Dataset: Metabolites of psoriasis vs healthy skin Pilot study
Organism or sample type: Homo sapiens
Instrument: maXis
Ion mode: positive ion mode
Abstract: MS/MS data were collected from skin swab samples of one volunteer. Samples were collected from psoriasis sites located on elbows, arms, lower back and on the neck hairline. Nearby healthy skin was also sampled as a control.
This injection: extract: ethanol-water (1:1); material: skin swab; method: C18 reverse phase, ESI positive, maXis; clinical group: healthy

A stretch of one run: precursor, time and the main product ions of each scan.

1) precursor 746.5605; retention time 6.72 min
89.0613 368
113.1321 290
128.1185 331
133.1122 326
165.0862 326
175.0639 357
177.1136 590
184.0968 285
203.0767 347
211.0084 342
217.1485 476
227.1283 579
239.0814 280
259.1490 285
263.0938 336
289.2178 342
315.3060 326
352.1271 285
383.1851 285
397.1848 326
423.2484 321
455.2959 336
483.3524 399
584.3764 300
623.8015 310
744.4313 285
744.4944 290
746.5606 999

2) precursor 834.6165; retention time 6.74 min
95.0845 239
111.1138 235
131.0787 411
133.0822 439
145.1024 243
199.1496 243
211.0893 231
227.1050 270
231.1381 310
239.1675 212
277.2875 286
309.1693 270
319.2613 204
346.2799 204
413.1920 259
481.3031 278
508.2657 231
538.2021 251
547.2654 219
592.4149 247
667.4274 223
676.4091 345
777.3900 204
782.9481 231
785.7040 208
785.8266 231
831.8951 208
834.6078 999

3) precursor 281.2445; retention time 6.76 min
95.0872 387
97.0702 139
99.1179 262
107.0837 219
111.0825 321
121.1002 292
139.1119 539
143.1241 321
185.1559 416
194.2068 197
197.2187 226
241.2505 408
247.2435 379
265.1488 408
265.2621 277
269.1160 430
281.2463 999

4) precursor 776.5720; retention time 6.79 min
89.0613 134
107.0878 155
117.0901 312
133.0859 134
169.2021 199
177.1131 152
207.1424 165
230.1450 152
235.0932 157
252.1123 194
265.1488 175
283.1679 145
297.0495 240
313.2669 142
339.6827 145
365.2022 186
377.2363 137
401.1926 147
406.1613 145
435.2957 155
513.3791 145
555.2800 142
564.3672 152
725.4919 137
738.2161 170
759.6002 170
774.5620 183
776.5691 999

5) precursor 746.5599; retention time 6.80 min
113.1347 103
117.0846 98
117.1040 122
133.0830 193
177.1127 107
183.0358 101
194.1043 103
213.1152 122
221.1458 139
227.1234 96
246.1413 96
277.1851 100
315.2815 103
326.3010 112
339.2944 101
389.2341 107
413.2836 108
436.2460 107
451.2711 103
476.2272 100
483.4035 117
557.2961 103
566.2958 96
729.6906 98
743.4139 125
743.4760 194
744.4279 141
746.5568 999

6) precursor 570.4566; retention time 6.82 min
89.0598 189
99.1178 180
133.0882 999
177.1135 162
205.0902 156
235.1388 159
241.8157 195
256.1305 180
287.1559 156
289.2516 159
313.2831 202
327.1956 153
338.0540 171
343.2458 165
353.1612 153
397.2007 183
399.7324 171
402.2563 186
464.2687 153
475.2211 235
479.2207 159
487.3634 162
538.3267 199
544.7107 153
551.8419 186
553.4266 699
555.4436 226
570.4561 840

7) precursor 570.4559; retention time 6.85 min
95.0826 111
117.0932 107
133.0853 385
134.0934 120
155.0323 111
157.0811 113
169.1518 103
177.1112 188
181.0883 122
199.1581 128
203.0966 124
221.1354 128
227.1240 109
247.1465 120
250.0081 105
268.1808 124
312.2495 109
343.2017 122
357.3015 113
359.2431 122
371.2194 213
385.1813 120
425.3408 154
535.3192 115
537.3611 184
553.4301 332
563.9941 128
570.4577 999

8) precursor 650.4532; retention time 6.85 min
99.0783 426
119.0828 626
123.1167 408
137.0934 608
137.1470 417
175.1113 434
181.0883 538
184.0753 582
184.1698 434
195.1081 460
205.0817 486
252.1312 530
305.2217 495
305.2613 417
311.2527 478
318.1754 504
330.1835 504
353.2547 460
363.1914 643
403.2777 486
419.2253 408
457.3556 400
468.2696 426
475.3425 460
482.3244 538
506.2466 426
595.3994 895
650.4460 999

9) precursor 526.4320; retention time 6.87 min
85.1027 157
107.0837 137
114.1328 142
133.0849 388
134.0892 175
159.0581 137
169.1234 132
177.0899 140
177.1121 203
178.1178 145
179.1434 157
187.1467 157
189.1126 314
215.1378 132
227.1348 193
235.2121 157
245.1373 408
253.1456 150
266.1727 155
287.1257 132
295.2193 183
327.2039 418
331.2103 140
359.2357 147
485.2979 147
509.4064 898
510.4120 449
526.4295 999

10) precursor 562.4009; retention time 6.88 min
89.0613 312
151.1094 195
159.1208 363
163.1508 157
177.1269 177
193.1582 169
201.1615 335
210.1172 183
220.1794 246
232.1761 163
233.0724 189
249.1484 163
261.1082 175
289.1876 203
335.6862 166
391.2487 203
405.1804 180
418.2980 175
431.1992 263
453.3399 163
481.3356 226
494.2199 160
499.3469 235
503.3123 220
506.3676 189
525.3165 175
547.3448 160
562.4008 999

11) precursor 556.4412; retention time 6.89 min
113.1304 325
125.0966 384
139.1119 355
151.1118 360
151.9855 378
159.1007 426
175.1508 473
177.1137 745
178.1337 520
187.1575 349
191.1740 349
245.1490 378
257.1784 378
287.2031 573
303.1761 355
341.1534 325
353.2697 319
367.2908 426
371.1680 402
431.7731 337
453.3385 709
497.3847 319
499.3479 762
539.3513 443
549.8777 337
550.3907 343
554.4299 331
556.4459 999

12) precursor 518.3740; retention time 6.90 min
95.0827 214
125.1122 197
157.0886 211
162.9908 156
177.1057 197
189.1645 187
199.0711 170
213.1276 170
217.1515 163
227.1270 180
245.0789 173
295.2329 221
319.1940 211
319.2615 241
340.2691 173
359.1339 180
428.2856 163
438.0956 170
453.3342 214
476.1577 177
483.3684 187
498.4893 187
503.4148 241
507.4954 177
508.3332 248
515.3809 183
516.8622 166
518.3804 999

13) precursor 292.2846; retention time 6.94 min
80.9513 326
89.0619 250
101.0570 235
107.0705 999
108.8975 235
114.1286 285
133.9691 306
210.1201 347
212.1479 316
221.1450 194
227.0851 240
239.0632 112
253.1772 158
254.0130 87
273.0075 235
273.1192 219
275.2595 846
276.2492 245
279.1413 87
288.8159 107

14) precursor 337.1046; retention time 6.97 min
133.0938 454
151.0727 161
169.2009 468
197.0622 189
205.2326 182
237.8841 168
243.0569 196
289.2144 391
290.8971 265
298.6962 321
319.2787 321
320.2315 328
329.6743 91
337.1052 999

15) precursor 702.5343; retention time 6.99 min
89.0575 253
99.0446 400
133.0663 262
133.0961 444
201.1294 249
203.1350 315
211.0892 258
271.2659 249
279.1942 271
284.3364 266
299.0776 249
301.0991 289
307.2323 298
331.1883 293
341.2818 324
357.2487 266
367.1796 355
370.2377 275
403.3214 249
453.3466 258
467.2762 266
483.3856 275
544.3023 253
571.3304 342
583.6749 355
676.1195 373
685.4947 342
702.5354 999

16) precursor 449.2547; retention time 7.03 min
83.0503 63
143.0623 57
165.0659 59
191.1768 48
217.1545 52
229.1238 53
257.1530 76
273.2539 52
291.0635 52
310.3136 56
317.1233 68
319.1479 58
323.6563 58
348.3086 54
352.2841 55
369.2985 999
370.2990 338
370.9403 56
371.3015 51
375.2274 49
383.2176 65
409.1758 81
414.2987 51
421.7938 54
441.7274 63
447.2933 56
447.3775 48
449.2544 162

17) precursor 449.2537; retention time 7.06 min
111.1180 139
156.1158 156
173.1308 190
185.1342 213
189.1372 244
192.1400 200
235.1327 149
251.0843 156
261.1499 156
320.1892 142
329.1224 156
331.1668 149
341.2048 254
345.2044 166
346.9685 169
348.3139 149
369.2982 999
370.3030 372
377.2131 135
387.1933 159
411.3540 146
415.0312 135
429.0593 156
433.3980 159
435.3763 196
437.2222 149
441.2719 227
449.2559 244

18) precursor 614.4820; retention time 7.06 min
93.9674 214
119.0872 194
121.1023 223
133.0869 276
134.0911 227
141.0884 204
145.1025 197
151.0996 276
161.0928 171
161.1172 365
175.0929 197
177.1295 256
221.1551 233
272.2295 184
275.0444 171
285.2725 253
352.2839 191
353.2361 243
361.2354 184
396.3494 243
425.3449 171
448.2944 174
461.2497 177
495.3518 240
511.3676 210
593.8433 197
598.4634 240
614.4796 999

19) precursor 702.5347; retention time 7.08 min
89.0595 145
109.1030 152
120.9566 400
133.0874 200
175.1113 155
181.1579 155
208.9690 145
227.0821 166
253.0444 178
291.2195 166
293.2041 147
345.2076 923
346.2113 309
367.1897 540
397.2038 147
415.2461 209
469.2899 193
503.2977 209
555.3737 159
590.7037 164
621.4507 190
667.4455 152
672.4498 147
687.3941 143
698.2779 147
699.6865 159
700.4116 205
702.5353 999

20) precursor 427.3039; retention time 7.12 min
85.0074 152
141.0789 148
147.1161 166
179.0715 148
180.0758 125
195.1747 85
211.1962 83
237.1887 83
238.1633 78
247.2153 95
251.0937 95
284.1790 104
305.3432 129
307.2603 83
310.3239 83
311.2912 85
340.1370 102
353.2808 97
359.1715 171
367.2038 104
369.1736 78
412.3464 173
416.2592 143
418.2978 111
422.9416 83
425.2880 251
425.3910 92
427.3030 999

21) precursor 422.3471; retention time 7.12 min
129.0586 335
134.0910 310
136.9206 348
137.1330 304
138.9243 379
153.1322 428
154.9283 310
189.1262 379
190.9553 285
194.9554 472
239.1533 614
251.1472 292
257.2453 304
263.2261 323
269.1680 416
290.2330 329
299.2188 360
313.2737 521
314.2691 540
361.2051 323
367.1873 323
367.3288 348
386.2823 397
387.3114 999
388.3089 316
397.1826 329
415.2027 894
419.1927 323

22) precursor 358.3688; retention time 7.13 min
91.0497 318
96.0914 299
111.1201 260
123.0153 255
123.1211 255
127.0206 220
137.1330 323
143.0194 245
161.0298 269
163.0847 274
196.8586 49
201.1577 304
277.2644 299
281.1475 157
310.3441 250
319.1797 255
324.9736 49
325.9024 186
337.1847 333
340.3553 656
341.2966 176
341.3611 250
341.3847 353
346.2393 49
356.2764 162
356.4415 108
358.3657 999

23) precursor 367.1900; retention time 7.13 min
97.1046 254
131.0833 96
142.9401 121
161.1357 152
183.1218 202
223.1508 112
273.2834 161
275.0708 168
297.1899 99
317.7323 56
317.8812 53
325.2065 149
347.1721 136
352.2205 74
365.1448 43
367.1888 999

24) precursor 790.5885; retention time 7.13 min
89.9490 663
117.0889 548
120.0915 530
133.0801 416
135.0458 416
149.1170 548
175.0955 451
177.1136 619
193.1167 469
229.1086 451
237.1458 424
283.2715 849
284.3252 583
289.2753 477
392.2991 442
427.3028 495
492.3035 530
587.3984 460
595.3702 460
620.3705 530
622.3328 619
634.4372 433
653.4092 539
675.3911 495
684.8630 460
757.4732 521
787.5185 424
790.5873 999

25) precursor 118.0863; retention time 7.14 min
91.0516 185
118.0852 999

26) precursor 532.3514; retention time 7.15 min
125.0944 183
133.0863 186
133.1030 186
137.1353 186
141.1687 196
161.1332 190
177.1189 173
205.2127 225
261.1434 177
312.2916 183
355.2826 196
375.2888 183
379.2814 196
391.2838 241
401.2243 177
413.0733 193
435.3665 999
435.4199 212
436.3623 347
452.3103 241
452.3913 582
453.3988 177
469.3197 241
475.3770 190
478.2290 193
526.3373 202
529.3648 617
530.3524 244

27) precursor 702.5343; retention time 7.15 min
79.0628 121
89.0575 133
101.0609 104
133.0856 110
177.1124 142
183.2138 90
185.0962 90
189.1125 86
203.1419 89
275.1729 96
310.8389 92
325.2137 107
345.2074 197
346.2060 89
355.2789 86
391.2760 107
415.2263 98
438.2369 87
503.3076 89
506.6670 93
525.8586 101
541.3613 95
650.6173 96
651.4390 90
667.4349 86
667.4736 164
685.4996 218
702.5315 999

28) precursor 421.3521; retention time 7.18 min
87.0429 403
97.0114 550
107.0712 467
111.1159 339
114.0627 467
121.0695 330
133.0846 999
147.0655 458
147.1113 394
171.1432 788
173.1569 431
177.1109 495
195.1219 431
209.1212 385
239.1518 697
255.1801 458
263.9975 403
311.2596 412
313.2654 522
351.2175 541
381.2080 376
385.2982 367
387.3151 394
403.3075 367
411.2167 586
415.1971 376
416.1983 440
419.2903 678

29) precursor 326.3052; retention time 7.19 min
91.0574 129
122.9162 137
129.9704 146
133.1054 87
135.1152 74
139.1096 129
153.1238 109
169.1261 81
187.1277 61
193.1969 109
207.1367 96
208.2397 102
219.2100 98
266.8835 102
271.2400 70
273.2573 96
283.0944 133
286.3112 63
302.0454 111
307.2675 168
308.2762 116
308.3138 74
308.7468 31
309.1626 68
309.2814 105
310.3452 144
324.2145 126
326.3078 999

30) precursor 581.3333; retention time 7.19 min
149.1292 64
157.1036 66
158.0869 51
179.0743 67
193.1158 72
209.1156 47
223.1272 67
249.0630 51
255.2343 111
317.0702 51
370.9920 48
397.1852 54
423.2281 67
454.2576 55
479.3958 46
480.3985 88
481.4016 61
497.4471 50
501.2185 45
501.2541 46
501.3774 999
502.3774 445
503.3849 136
504.3943 50
505.1248 52
527.2640 51
531.4261 57
579.3452 46
